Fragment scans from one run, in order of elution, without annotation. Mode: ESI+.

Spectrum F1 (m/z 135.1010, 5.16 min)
79.019 42
79.053 24
91.053 100
107.083 35
108.980 43
117.094 61

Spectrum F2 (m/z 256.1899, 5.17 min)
81.066 36
108.013 49
108.100 37
151.150 37
197.153 90
198.158 100
200.027 37
239.166 77
239.213 33
244.127 34

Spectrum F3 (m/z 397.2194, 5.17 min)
157.084 13
197.016 5
247.164 9
264.156 5
265.178 5
318.291 6
332.158 5
395.106 13
395.244 6
397.219 100

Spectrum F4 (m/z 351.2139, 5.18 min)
118.081 13
136.046 13
191.062 21
193.112 13
219.049 27
227.123 13
233.054 11
237.065 22
349.172 14
351.215 100

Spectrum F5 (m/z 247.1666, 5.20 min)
154.072 20
160.120 20
161.132 34
165.053 19
167.066 25
179.045 22
184.121 19
190.134 20
230.026 20
247.165 100

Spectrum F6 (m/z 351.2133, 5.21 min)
150.135 24
172.088 27
189.050 23
191.058 23
204.028 23
209.063 34
237.064 62
257.185 23
309.189 31
351.214 100

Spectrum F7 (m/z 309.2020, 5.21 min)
83.094 16
93.071 16
99.078 17
157.083 18
177.050 20
191.065 22
198.111 18
252.109 18
281.101 16
309.205 100

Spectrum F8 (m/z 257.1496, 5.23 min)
115.076 47
123.080 47
125.095 39
153.021 44
174.105 44
179.143 64
197.152 59
205.163 38
223.165 37
257.153 100

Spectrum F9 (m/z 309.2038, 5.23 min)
104.068 11
117.095 12
157.088 11
157.160 8
177.000 13
192.074 11
227.045 11
279.132 12
296.264 9
309.202 100

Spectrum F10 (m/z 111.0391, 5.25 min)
84.946 4
88.021 56
88.050 18
91.026 38
96.007 29
97.009 48
97.024 83
99.015 100
102.036 43

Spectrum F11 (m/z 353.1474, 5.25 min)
140.142 18
173.049 28
191.059 32
198.186 18
204.113 22
218.121 18
219.054 49
237.064 100
238.076 22
307.148 20

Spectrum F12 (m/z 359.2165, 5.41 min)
209.118 6
218.124 9
227.130 26
246.138 10
255.143 100
256.145 9
264.149 6
359.214 6

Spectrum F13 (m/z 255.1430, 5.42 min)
135.119 13
151.099 12
190.115 13
218.221 14
227.051 14
227.126 22
228.107 15
233.124 14
237.179 13
255.145 100

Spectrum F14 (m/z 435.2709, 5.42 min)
119.091 5
200.114 5
207.175 4
208.091 5
209.115 100
210.117 14
214.999 4
249.145 38
250.147 7
320.174 5

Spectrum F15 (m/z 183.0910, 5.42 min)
141.958 44
143.047 41
145.069 40
149.131 68
151.130 46
156.138 61
159.057 45
160.075 100
172.083 52
183.090 44

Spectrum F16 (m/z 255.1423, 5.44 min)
89.057 11
151.064 10
209.114 13
219.100 12
223.147 10
227.129 24
236.147 10
241.108 10
246.137 12
255.141 100

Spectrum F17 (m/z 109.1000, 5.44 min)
83.881 11
87.004 11
100.119 4
105.146 9
109.101 100

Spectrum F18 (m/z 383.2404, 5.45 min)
157.029 6
157.083 100
158.086 13
159.090 6
184.073 7
248.169 6
249.148 12
250.152 6
270.079 7
315.138 5

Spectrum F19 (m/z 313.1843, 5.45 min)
151.079 11
157.033 11
172.090 28
174.088 10
200.106 56
205.872 9
208.201 10
209.111 100
210.115 15
210.147 10

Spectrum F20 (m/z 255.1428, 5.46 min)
109.061 14
141.089 13
153.828 13
169.071 15
177.128 13
213.114 14
218.118 14
227.129 20
253.141 59
255.143 100

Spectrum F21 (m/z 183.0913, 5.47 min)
107.027 29
124.125 22
141.955 23
142.066 29
145.990 21
160.073 70
163.044 23
164.078 21
169.087 29
172.087 100

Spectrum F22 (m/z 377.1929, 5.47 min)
157.081 25
158.091 3
227.161 3
248.132 3
249.155 3
255.135 3
261.115 3
264.127 3
336.152 3
377.194 100

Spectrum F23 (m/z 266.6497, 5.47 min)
151.108 10
153.130 11
201.092 11
209.152 17
215.093 13
218.124 14
227.128 27
246.135 9
255.143 100
264.148 11

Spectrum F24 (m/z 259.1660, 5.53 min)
81.065 16
133.104 13
160.074 12
165.127 12
173.084 17
217.134 14
235.858 12
247.159 16
250.996 13
259.169 100

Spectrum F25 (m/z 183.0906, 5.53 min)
96.085 60
116.031 55
135.079 54
154.075 71
156.140 80
163.087 70
169.083 100
170.076 59
171.062 58
181.086 60

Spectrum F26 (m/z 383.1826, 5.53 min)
79.902 8
157.043 8
157.083 100
158.084 24
189.053 9
206.878 13
221.147 9
249.153 11
348.103 9
383.185 32

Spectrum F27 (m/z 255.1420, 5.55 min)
121.035 19
160.077 22
162.136 29
201.156 20
209.065 22
211.114 21
215.090 20
243.134 19
246.133 19
255.144 100

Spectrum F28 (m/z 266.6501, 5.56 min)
135.117 11
149.132 12
153.126 17
154.073 17
209.155 19
218.125 14
227.129 20
227.166 17
249.143 15
255.141 100

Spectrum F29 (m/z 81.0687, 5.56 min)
79.053 34
81.067 100

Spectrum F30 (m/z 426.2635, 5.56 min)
163.117 12
198.803 14
200.106 57
209.110 100
295.114 16
313.184 30
315.671 13
359.718 13
393.192 18
424.340 13

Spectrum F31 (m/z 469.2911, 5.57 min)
227.132 15
243.134 69
244.140 18
249.147 70
250.149 15
255.143 100
264.150 12
337.102 10
359.216 30
359.717 31

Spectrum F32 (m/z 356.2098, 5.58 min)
221.047 36
227.130 19
239.056 20
243.129 65
244.085 14
246.125 13
247.140 13
248.133 12
252.137 21
255.142 100

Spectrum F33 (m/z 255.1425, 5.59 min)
97.064 38
105.044 47
123.046 49
135.116 38
163.003 34
187.109 42
195.139 37
219.029 35
227.128 100
255.144 75

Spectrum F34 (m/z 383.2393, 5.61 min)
126.102 8
157.083 100
158.086 13
190.098 8
191.054 8
220.081 8
227.090 8
244.088 15
254.114 8
271.113 8

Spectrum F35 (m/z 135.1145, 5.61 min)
79.053 22
91.051 23
91.943 25
93.071 20
99.076 22
105.071 23
117.069 24
119.018 19
121.063 25
135.117 100

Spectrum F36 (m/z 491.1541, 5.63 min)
105.032 11
149.060 32
175.838 10
205.017 14
297.154 11
302.030 9
334.096 100
335.096 21
407.057 12
475.107 19

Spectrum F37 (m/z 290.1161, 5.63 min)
105.033 33
157.082 97
158.093 26
160.986 25
191.032 27
243.176 25
249.145 100
250.146 69
256.151 25
290.114 84

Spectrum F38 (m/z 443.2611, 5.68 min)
99.950 38
148.117 39
157.082 83
161.049 38
169.056 38
233.100 60
237.063 65
309.167 100
311.171 39
345.186 45

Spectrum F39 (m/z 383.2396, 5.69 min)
90.979 7
103.140 9
119.087 8
138.855 7
139.047 8
157.084 100
158.085 10
201.102 7
249.143 18
250.156 7

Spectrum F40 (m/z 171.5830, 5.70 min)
97.064 76
98.073 54
119.918 67
131.083 100
133.063 74
151.107 48
152.954 56
153.070 64
160.074 61
169.084 59

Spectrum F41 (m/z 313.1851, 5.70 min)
117.093 21
149.059 20
149.155 17
150.057 18
172.093 56
199.117 18
200.106 24
209.112 100
261.179 17
311.198 41

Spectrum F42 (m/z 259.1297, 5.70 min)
193.127 72
211.984 89
224.944 78
226.165 100
227.126 80
237.140 94
243.159 83
247.128 77
249.113 92
255.133 74

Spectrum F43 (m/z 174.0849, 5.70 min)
91.055 26
131.084 100
131.104 23
132.087 28
144.062 27
151.070 23
154.075 24
160.073 54
169.084 48
172.083 23

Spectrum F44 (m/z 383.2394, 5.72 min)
135.114 9
151.116 12
155.074 9
157.083 100
158.087 26
159.095 9
249.142 19
341.238 10
343.143 8
381.135 9

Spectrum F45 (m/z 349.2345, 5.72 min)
157.068 10
218.121 14
227.129 10
237.127 9
247.152 24
255.142 14
272.214 9
283.136 13
325.016 9
349.233 100

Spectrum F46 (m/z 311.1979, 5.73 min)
114.095 22
160.074 22
163.087 49
163.158 23
200.105 25
200.156 24
209.115 100
242.128 24
271.164 30
309.182 27

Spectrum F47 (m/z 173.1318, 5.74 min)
130.075 18
131.084 48
131.932 14
132.087 14
137.131 15
154.080 15
160.074 18
165.027 14
171.075 14
173.133 100

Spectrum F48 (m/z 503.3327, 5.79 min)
142.942 34
255.139 42
257.185 34
262.147 39
263.161 100
264.166 49
282.166 35
283.167 38
371.226 36
501.291 47

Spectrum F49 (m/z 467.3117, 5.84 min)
94.076 9
193.977 9
241.155 15
247.168 13
248.824 9
249.146 100
250.148 13
255.146 10
262.150 12
328.703 9

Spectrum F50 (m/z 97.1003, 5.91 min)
92.244 12
97.101 100

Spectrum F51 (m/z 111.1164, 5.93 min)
79.014 16
90.008 19
99.010 29
111.116 100

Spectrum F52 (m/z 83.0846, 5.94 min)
83.086 100
83.131 11

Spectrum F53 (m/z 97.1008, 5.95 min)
80.418 13
97.100 100

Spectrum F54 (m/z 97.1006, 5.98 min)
97.067 28
97.100 100

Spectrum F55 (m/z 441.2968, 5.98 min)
95.008 12
111.084 6
157.084 7
215.141 23
247.160 7
249.145 100
250.149 17
255.143 7
265.159 7
267.156 10

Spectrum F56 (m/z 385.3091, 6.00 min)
99.081 9
109.061 12
109.100 8
119.083 7
135.116 7
149.136 10
157.082 20
175.145 18
193.159 100
194.161 26

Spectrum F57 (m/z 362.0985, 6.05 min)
91.053 100
92.059 23
97.071 17
191.043 15
223.043 19
241.052 43
259.061 34
267.072 17
303.054 45
360.222 15

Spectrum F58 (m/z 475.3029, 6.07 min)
91.053 14
223.046 10
241.054 9
249.146 100
250.149 21
251.154 15
255.143 10
264.148 9
359.716 9
403.144 8

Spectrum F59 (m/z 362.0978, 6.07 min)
91.052 100
92.053 55
147.060 48
154.077 47
157.081 96
241.052 46
255.144 89
256.144 69
304.103 45
321.071 60

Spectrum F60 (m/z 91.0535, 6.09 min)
91.053 100
91.151 3

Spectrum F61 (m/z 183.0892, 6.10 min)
98.016 74
141.955 69
144.014 63
148.050 54
149.135 55
153.067 100
159.969 62
161.062 61
169.082 77
178.131 66

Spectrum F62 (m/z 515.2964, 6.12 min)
249.144 37
249.172 8
250.147 14
255.145 6
257.190 11
286.043 6
289.019 6
289.140 100
290.144 19
307.149 6

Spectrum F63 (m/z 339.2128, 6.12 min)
123.013 28
172.986 26
242.146 26
289.161 26
293.038 28
297.181 57
298.181 31
315.190 47
316.191 27
339.214 100

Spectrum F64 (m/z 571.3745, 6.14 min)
112.986 32
165.058 38
283.167 52
289.143 33
297.183 100
298.185 43
311.198 84
312.195 60
399.107 33
403.132 33

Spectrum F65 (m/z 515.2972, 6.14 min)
135.050 19
193.078 15
249.145 44
249.226 12
277.162 23
289.141 100
290.140 33
311.198 16
331.144 13
381.155 12

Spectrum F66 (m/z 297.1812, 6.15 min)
175.051 26
209.131 26
245.187 30
249.152 30
265.120 27
270.158 29
276.256 26
277.162 26
286.164 100
297.180 75

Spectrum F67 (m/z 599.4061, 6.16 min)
107.098 8
249.142 8
278.349 10
311.196 100
312.201 24
315.118 8
365.130 16
375.243 7
392.179 13
455.746 9

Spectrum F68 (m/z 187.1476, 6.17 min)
130.025 27
131.084 31
133.094 10
145.056 18
166.097 20
169.975 7
172.122 9
184.100 23
187.147 100

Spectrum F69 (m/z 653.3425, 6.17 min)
145.991 6
249.147 13
311.198 20
312.193 13
365.135 100
366.137 22
418.101 7
429.264 6
429.519 7
466.169 6

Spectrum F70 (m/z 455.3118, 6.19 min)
207.171 13
209.152 8
227.162 15
229.156 20
249.145 100
250.151 22
338.239 8
350.715 7
432.313 7
432.817 9

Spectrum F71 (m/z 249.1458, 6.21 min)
137.093 18
203.178 45
204.181 16
207.046 16
207.174 89
208.174 20
209.187 20
230.160 16
231.176 16
249.146 100

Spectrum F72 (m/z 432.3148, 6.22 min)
207.173 13
229.157 100
244.157 12
247.166 20
253.163 5
338.236 44
338.737 21
339.239 6
432.314 13

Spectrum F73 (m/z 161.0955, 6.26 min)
106.974 9
117.072 10
129.066 9
141.064 13
145.109 10
146.072 8
149.072 10
150.079 9
150.981 11
161.096 100

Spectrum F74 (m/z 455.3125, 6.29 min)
224.131 11
227.139 16
227.161 14
229.156 21
249.146 100
249.188 13
250.148 22
317.710 8
351.758 9
355.212 8

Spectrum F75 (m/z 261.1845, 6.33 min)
95.080 11
137.104 11
161.135 11
163.146 15
185.129 16
206.132 12
209.074 13
220.219 12
241.114 12
261.185 100

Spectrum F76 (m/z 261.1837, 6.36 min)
107.081 23
111.080 22
112.082 23
121.103 24
133.099 31
223.138 20
241.046 35
243.174 69
245.191 25
261.183 100

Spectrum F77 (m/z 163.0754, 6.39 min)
75.945 21
86.955 20
91.051 16
102.976 27
105.035 62
116.031 16
125.988 21
149.065 21
155.827 18
163.073 100

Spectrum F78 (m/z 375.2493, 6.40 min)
135.042 7
147.115 7
153.077 8
157.083 25
171.062 7
240.821 7
319.093 7
323.134 7
357.693 7
375.250 100

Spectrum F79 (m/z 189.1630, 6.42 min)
103.059 10
105.068 9
133.101 17
147.121 10
148.120 17
149.079 9
149.134 10
151.011 10
164.078 10
189.164 100

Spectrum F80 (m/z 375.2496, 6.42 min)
157.081 30
175.137 8
228.149 8
239.084 10
243.153 8
260.152 8
267.114 8
333.130 9
359.266 8
375.250 100

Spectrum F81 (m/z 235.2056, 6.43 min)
119.084 20
123.119 20
161.057 10
191.177 11
193.073 10
204.107 13
214.099 13
216.143 12
217.198 20
235.205 100

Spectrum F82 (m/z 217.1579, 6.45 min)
111.076 20
135.083 19
142.017 20
147.115 20
157.083 17
159.113 22
168.018 17
174.136 21
193.103 24
217.158 100

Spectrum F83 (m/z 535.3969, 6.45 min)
244.157 36
253.162 36
310.203 56
329.230 41
329.732 34
338.235 100
338.736 59
432.315 75
432.816 43
433.318 38

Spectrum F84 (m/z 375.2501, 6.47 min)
135.043 11
140.071 4
150.064 5
157.083 20
181.107 4
207.914 5
225.156 5
321.213 4
356.209 4
375.251 100

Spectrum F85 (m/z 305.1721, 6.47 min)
114.118 62
121.065 56
187.150 100
200.100 64
238.077 66
247.210 58
265.152 81
273.189 77
301.125 61
305.174 88

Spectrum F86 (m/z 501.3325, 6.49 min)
293.194 5
295.167 100
296.170 19
313.178 23
314.175 5

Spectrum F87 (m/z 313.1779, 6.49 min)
135.043 36
150.064 19
255.173 16
265.956 17
271.204 43
272.210 35
295.168 92
296.170 33
311.198 100
313.175 32

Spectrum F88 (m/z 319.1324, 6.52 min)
91.053 100
151.037 8
166.076 8
167.080 8
181.102 19
182.106 12
211.075 7
235.092 7
273.177 7
276.161 6

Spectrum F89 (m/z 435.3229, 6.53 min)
229.156 100
230.158 14
247.167 26

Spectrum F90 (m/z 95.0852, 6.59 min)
83.035 27
95.084 100

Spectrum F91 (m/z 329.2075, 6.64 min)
124.087 10
187.120 10
250.149 8
255.123 8
258.279 10
271.209 13
291.165 10
313.223 9
325.127 8
329.208 100

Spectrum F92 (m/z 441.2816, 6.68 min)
146.994 10
156.861 11
157.082 100
158.089 11
284.163 11
306.054 13
307.187 99
308.192 17
331.213 10
411.259 11

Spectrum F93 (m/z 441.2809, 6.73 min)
155.064 22
157.081 100
175.098 20
230.153 20
269.002 20
285.176 24
307.182 28
350.681 21
393.183 22
403.176 26

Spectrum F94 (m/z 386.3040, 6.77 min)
157.083 6
168.138 9
203.142 26
219.174 100
220.176 15

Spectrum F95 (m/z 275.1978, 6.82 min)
133.017 21
188.968 13
223.120 17
233.191 13
236.032 14
247.137 16
254.054 17
255.150 19
257.214 14
275.195 100

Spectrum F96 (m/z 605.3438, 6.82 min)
123.121 9
163.038 16
229.195 23
257.813 8
307.187 100
308.189 13
309.212 7
321.335 8
322.275 11
414.099 7

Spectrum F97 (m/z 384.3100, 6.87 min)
117.089 19
131.083 96
131.102 17
132.085 37
147.119 35
157.082 19
187.148 100
188.152 36
271.178 16
281.165 25

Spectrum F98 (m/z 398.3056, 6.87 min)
102.060 30
123.116 40
135.120 28
147.086 35
189.025 33
193.157 33
227.060 34
252.118 33
279.195 29
398.309 100

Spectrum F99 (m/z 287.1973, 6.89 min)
85.030 23
189.161 61
190.161 24
227.184 18
229.199 37
247.204 100
253.193 25
255.141 19
271.204 29
287.197 66

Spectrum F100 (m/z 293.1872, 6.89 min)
108.075 36
135.079 36
149.055 40
162.065 38
176.149 45
226.111 43
263.159 40
274.162 41
275.188 48
293.188 100

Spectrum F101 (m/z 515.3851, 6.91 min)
247.198 5
267.172 7
269.187 100
269.246 4
270.190 21
287.200 30
288.204 6
381.229 4
515.384 10

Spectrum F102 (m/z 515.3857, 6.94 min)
247.202 15
267.171 23
268.173 18
269.187 100
270.188 42
287.199 24
288.206 13
293.187 14
307.189 12
337.714 13

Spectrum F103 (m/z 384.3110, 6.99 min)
78.078 28
119.100 28
136.072 29
157.082 39
187.149 100
188.150 27
209.120 26
269.175 30
355.223 27
362.242 33

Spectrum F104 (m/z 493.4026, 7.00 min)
145.099 7
151.113 7
229.195 11
247.205 100
248.208 26
249.146 22
257.188 36
265.159 7
269.187 7
373.259 8

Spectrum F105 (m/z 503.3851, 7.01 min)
224.283 5
235.212 5
257.187 100
258.190 15
268.165 5
269.189 11
270.190 8
275.193 6
276.208 5
387.743 5

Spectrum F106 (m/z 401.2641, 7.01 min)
137.097 34
157.085 68
203.120 38
239.112 34
286.174 38
317.009 36
388.252 38
390.956 36
399.314 48
401.263 100

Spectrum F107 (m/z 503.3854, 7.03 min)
247.201 6
257.156 6
257.188 100
258.190 21
267.169 6
269.188 54
270.190 20
275.195 12
287.199 22
383.279 6

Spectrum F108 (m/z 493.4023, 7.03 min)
245.186 4
247.206 100
248.209 18
249.146 8
257.187 26
258.190 5

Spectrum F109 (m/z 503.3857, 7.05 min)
257.187 77
258.190 17
269.187 100
270.192 24
271.196 6
275.196 10
287.197 27
288.201 7
379.253 6
398.279 5

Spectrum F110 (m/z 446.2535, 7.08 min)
135.043 100
135.079 27
136.048 18
147.114 25
175.072 16
179.074 19
191.068 22
207.065 29
323.709 16
446.255 24

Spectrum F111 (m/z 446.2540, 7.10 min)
135.044 100
135.079 19
136.044 25
145.094 17
147.112 43
149.058 33
162.070 23
191.139 21
192.077 28
193.098 17

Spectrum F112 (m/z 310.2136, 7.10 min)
134.989 4
149.967 5
161.095 8
268.168 4
269.188 100
269.244 4
270.189 23
271.193 5
287.199 31
288.203 5

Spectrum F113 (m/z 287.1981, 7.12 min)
189.169 6
190.167 6
191.147 6
229.194 11
247.206 100
248.209 11
269.187 42
270.191 9
271.205 8
287.198 19

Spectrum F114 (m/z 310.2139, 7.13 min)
135.045 4
161.096 5
269.188 100
270.192 27
287.198 38
288.200 9
308.192 5

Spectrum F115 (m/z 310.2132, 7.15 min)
161.096 6
269.188 100
270.191 15
287.199 22
288.201 4

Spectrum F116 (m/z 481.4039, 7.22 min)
161.128 6
173.134 6
189.128 24
189.165 12
217.194 9
235.204 42
236.210 11
247.204 100
248.209 19
249.146 7

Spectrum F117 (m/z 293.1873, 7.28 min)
90.973 15
145.063 15
153.996 18
187.125 15
195.117 25
228.134 20
230.114 15
235.207 40
290.694 16
293.184 100

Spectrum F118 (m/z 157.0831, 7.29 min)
90.972 12
128.946 6
141.075 10
157.083 100

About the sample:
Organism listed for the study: Homo sapiens
Acquired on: maXis
Run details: material: personal beauty product; method: UPLC-Q-TOF maXis positive mode
Data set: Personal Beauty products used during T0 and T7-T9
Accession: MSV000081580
